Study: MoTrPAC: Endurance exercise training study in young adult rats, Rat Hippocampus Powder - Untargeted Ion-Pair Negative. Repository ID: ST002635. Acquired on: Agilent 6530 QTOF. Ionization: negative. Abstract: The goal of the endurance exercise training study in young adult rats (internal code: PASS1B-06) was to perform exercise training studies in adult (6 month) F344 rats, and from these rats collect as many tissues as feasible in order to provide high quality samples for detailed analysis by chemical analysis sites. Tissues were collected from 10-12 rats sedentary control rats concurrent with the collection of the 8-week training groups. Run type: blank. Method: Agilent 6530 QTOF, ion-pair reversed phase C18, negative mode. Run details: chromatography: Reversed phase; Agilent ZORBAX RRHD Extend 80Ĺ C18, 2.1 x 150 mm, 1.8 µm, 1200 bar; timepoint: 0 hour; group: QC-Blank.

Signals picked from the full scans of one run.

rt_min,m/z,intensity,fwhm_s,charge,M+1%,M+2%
0.57,548.881,7.4e2,15,-,-,-
0.59,450.917,9.7e2,16,-,-,-
0.59,540.927,7.4e2,8,-,-,-
0.59,738.966,7.4e2,12,-,-,-
0.60,622.968,1.1e3,6,-,-,-
0.60,604.976,1.0e3,16,-,-,-
0.62,612.911,1.1e3,12,-,-,-
0.62,662.994,8.8e2,16,-,-,-
0.62,468.884,8.3e2,16,-,-,-
0.62,560.952,7.9e2,12,-,-,-
0.64,694.910,1.0e3,12,-,-,-
0.64,640.949,9.3e2,27,-,-,-
0.64,734.910,9.1e2,21,-,-,-
0.64,776.920,8.1e2,25,-,-,-
0.64,630.961,7.6e2,17,-,-,-
0.64,475.969,6.7e2,9,-,-,-
0.65,628.877,6.7e2,6,-,-,-
0.67,616.920,1.8e3,12,-,-,-
0.67,668.898,7.0e2,6,-,-,-
0.69,664.963,8.2e2,17,-,-,-
0.70,630.871,8.9e2,40,-,-,-
0.70,644.947,7.6e2,13,-,-,-
0.72,540.970,1.2e3,38,-,-,-
0.72,774.917,1.0e3,48,-,-,-
0.72,512.939,8.3e2,11,-,-,-
0.72,1038.933,8.3e2,25,-,-,-
0.74,728.858,7.7e2,11,-,-,-
0.74,399.322,7.0e2,9,-,-,-
0.74,458.929,6.8e2,11,-,-,-
0.74,527.013,6.6e2,9,-,-,-
0.75,638.968,1.9e3,9,-,-,-
0.75,708.880,7.9e2,14,-,-,-
0.75,628.990,7.5e2,25,-,-,-
0.75,620.916,6.8e2,8,-,-,-
0.75,593.943,6.6e2,13,-,-,-
0.75,746.958,6.6e2,28,-,-,-
0.77,536.917,1.1e3,10,-,-,-
0.77,656.950,1.1e3,14,-,-,-
0.77,368.911,8.8e2,12,-,-,-
0.77,614.976,7.5e2,16,-,-,-
0.77,458.969,7.0e2,16,-,-,-
0.77,714.945,6.8e2,6,-,-,-
0.77,1051.944,6.7e2,17,-,-,-
0.77,754.862,6.6e2,6,-,-,-
0.80,634.885,1.2e3,13,-,-,-
0.80,816.894,7.8e2,11,-,-,-
0.82,736.893,9.5e2,7,-,-,-
0.82,660.924,8.9e2,18,-,-,-
0.82,858.910,8.6e2,12,-,-,-
0.82,599.959,8.5e2,16,-,-,-
0.82,966.001,8.1e2,17,-,-,-
0.82,410.936,6.6e2,18,-,-,-
0.84,616.928,1.9e3,10,-,-,-
0.84,618.917,1.5e3,6,-,-,-
0.84,698.947,1.1e3,11,-,-,-
0.84,722.949,9.9e2,12,-,-,-
0.84,476.967,9.7e2,10,-,-,-
0.84,512.930,9.2e2,16,-,-,-
0.84,756.946,8.8e2,29,-,-,-
0.84,632.954,8.2e2,13,-,-,-
0.84,642.947,6.8e2,9,-,-,-
0.85,416.979,1.8e3,6,-,-,-
0.85,510.937,1.2e3,14,-,-,-
0.85,600.955,1.2e3,25,-,-,-
0.85,492.940,1.0e3,8,-,-,-
0.85,216.853,7.1e2,12,-,-,-
0.87,688.905,8.8e2,21,-,-,-
0.87,628.873,8.8e2,14,-,-,-
0.87,514.951,8.4e2,5,-,-,-
0.87,594.942,7.4e2,8,-,-,-
0.87,560.936,6.8e2,6,-,-,-
0.89,545.013,1.1e3,8,-,-,-
0.89,438.972,1.0e3,9,-,-,-
0.89,720.973,1.0e3,12,-,-,-
0.89,334.978,9.3e2,33,-,-,-
0.89,798.930,8.3e2,14,-,-,-
0.89,604.967,7.5e2,22,-,-,-
0.89,776.915,7.2e2,9,-,-,-
0.90,574.948,1.6e3,15,-,-,-
0.90,394.963,9.0e2,8,-,-,-
0.92,558.961,1.4e3,35,-,-,-
0.92,536.911,8.7e2,6,-,-,-
0.92,690.916,8.5e2,15,-,-,-
0.92,634.932,8.5e2,6,-,-,-
0.92,612.899,7.5e2,9,-,-,-
0.94,598.958,2.0e3,46,-,-,-
0.94,636.885,1.0e3,11,-,-,-
0.94,632.888,8.8e2,10,-,-,-
0.94,722.959,8.1e2,6,-,-,-
0.94,734.911,7.5e2,12,-,-,-
0.94,346.296,6.8e2,6,-,-,-
0.94,494.927,6.6e2,10,-,-,-
0.95,158.939,1.5e3,25,-,-,-
0.95,576.938,1.2e3,19,-,-,-
0.95,816.930,1.0e3,8,-,-,-
0.95,436.947,7.6e2,9,-,-,-
1.02,648.988,2.0e3,8,-,-,-
1.09,371.042,1.7e3,4,-,-,-
1.09,565.030,1.6e3,6,-,-,-
1.10,560.973,1.6e3,11,-,-,-
1.14,1050.962,1.9e3,4,-,-,-
1.14,952.960,1.4e3,7,-,-,-
1.15,992.971,2.0e3,4,-,-,-
1.15,606.972,2.0e3,4,-,-,-
1.15,524.970,2.0e3,4,-,-,-
1.17,440.971,2.0e3,4,-,-,-
1.17,580.987,1.9e3,4,-,-,-
1.17,598.960,1.9e3,4,-,-,-
1.17,638.973,1.8e3,4,-,-,-
1.17,127.002,1.6e3,5,-,-,-
1.17,398.983,1.6e3,4,-,-,-
1.20,982.020,1.1e3,51,-,-,-
1.22,133.041,1.2e3,4,-,-,-
1.25,323.147,1.7e3,4,-,-,-
1.27,1079.938,8.1e2,6,1,75,-
1.40,159.939,1.1e3,14,-,-,-
1.40,399.323,7.4e2,7,-,-,-
1.42,59.015,1.7e3,7,-,-,-
1.42,592.940,7.7e2,6,-,-,-
1.44,443.084,1.8e3,12,-,-,-
1.44,525.088,1.5e3,10,-,-,-
1.44,203.091,1.3e3,5,-,-,-
1.44,601.069,1.1e3,9,-,-,-
1.44,539.034,9.5e2,5,-,-,-
1.44,523.129,7.4e2,6,-,-,-
1.44,457.034,6.9e2,10,-,-,-
1.45,619.046,1.5e3,8,-,-,-
1.45,461.057,1.3e3,9,-,-,-
1.45,361.081,1.2e3,13,-,-,-
1.45,437.067,1.2e3,10,-,-,-
1.45,423.156,1.1e3,4,-,-,-
1.45,505.157,9.7e2,8,-,-,-
1.45,701.051,9.6e2,7,-,-,-
1.45,639.010,9.2e2,8,-,-,-
1.45,587.165,9.0e2,6,-,-,-
1.45,577.025,7.1e2,8,-,-,-
1.47,561.057,1.4e3,11,-,-,-
1.47,537.042,1.4e3,13,-,-,-
1.47,543.060,1.3e3,13,-,-,-
1.47,579.027,1.2e3,13,-,-,-
1.47,485.071,1.2e3,13,-,-,-
1.47,279.078,1.1e3,9,-,-,-
1.47,479.054,8.9e2,9,-,-,-
1.47,519.070,8.9e2,10,-,-,-
1.47,656.956,8.7e2,9,-,-,-
1.47,403.067,7.8e2,10,-,-,-
1.47,774.923,7.0e2,5,-,-,-
1.47,607.088,6.6e2,11,-,-,-
1.49,497.020,1.1e3,7,-,-,-
1.50,658.943,1.3e3,6,-,-,-
1.50,558.967,1.2e3,10,-,-,-
1.50,567.074,1.1e3,11,-,-,-
1.50,674.937,9.7e2,4,-,-,-
1.50,573.011,9.1e2,10,-,-,-
1.50,440.967,7.7e2,6,-,-,-
1.52,522.973,1.3e3,9,-,-,-
1.52,540.972,1.1e3,10,-,-,-
1.52,576.943,1.1e3,10,-,-,-
1.52,690.935,7.7e2,8,-,-,-
1.52,637.029,6.9e2,10,-,-,-
1.52,367.096,6.9e2,8,-,-,-
1.54,649.079,8.7e2,11,-,-,-
1.55,680.970,1.2e3,9,-,-,-
1.55,655.014,1.2e3,12,-,-,-
1.55,643.060,1.0e3,12,-,-,-
1.55,1051.945,8.0e2,22,-,-,-
1.57,714.901,9.5e2,6,-,-,-
1.59,634.951,8.1e2,6,-,-,-
1.60,938.915,6.5e2,11,-,-,-
1.62,636.877,1.2e3,9,-,-,-
1.62,1038.927,1.1e3,12,1,55,-
1.62,440.971,9.9e2,9,-,-,-
1.62,626.879,8.4e2,7,-,-,-
1.62,790.943,6.7e2,8,-,-,-
1.64,562.989,1.5e3,15,-,-,-
1.64,650.928,1.4e3,27,-,-,-
1.64,738.969,1.3e3,9,-,-,-
1.64,880.947,8.9e2,16,-,-,-
1.64,452.911,7.6e2,8,-,-,-
1.65,616.929,1.5e3,12,-,-,-
1.65,676.940,1.3e3,11,-,-,-
1.65,614.981,1.0e3,8,-,-,-
1.65,780.955,9.5e2,12,-,-,-
1.65,699.930,8.3e2,9,-,-,-
1.67,858.913,9.3e2,12,-,-,-
1.67,478.980,7.9e2,15,-,-,-
1.67,822.947,7.8e2,10,-,-,-
1.67,750.923,7.5e2,15,-,-,-
1.68,534.921,1.9e3,16,-,-,-
1.68,594.935,1.5e3,35,-,-,-
1.68,756.945,1.4e3,38,-,-,-
1.68,734.910,1.3e3,7,-,-,-
1.68,700.924,1.2e3,16,-,-,-
1.68,554.881,1.0e3,10,-,-,-
1.68,340.994,8.1e2,20,-,-,-
1.68,794.871,7.3e2,5,-,-,-
1.70,632.888,1.7e3,9,-,-,-
1.70,778.924,1.5e3,25,-,-,-
1.70,622.972,1.5e3,10,-,-,-
1.70,536.906,1.3e3,13,-,-,-
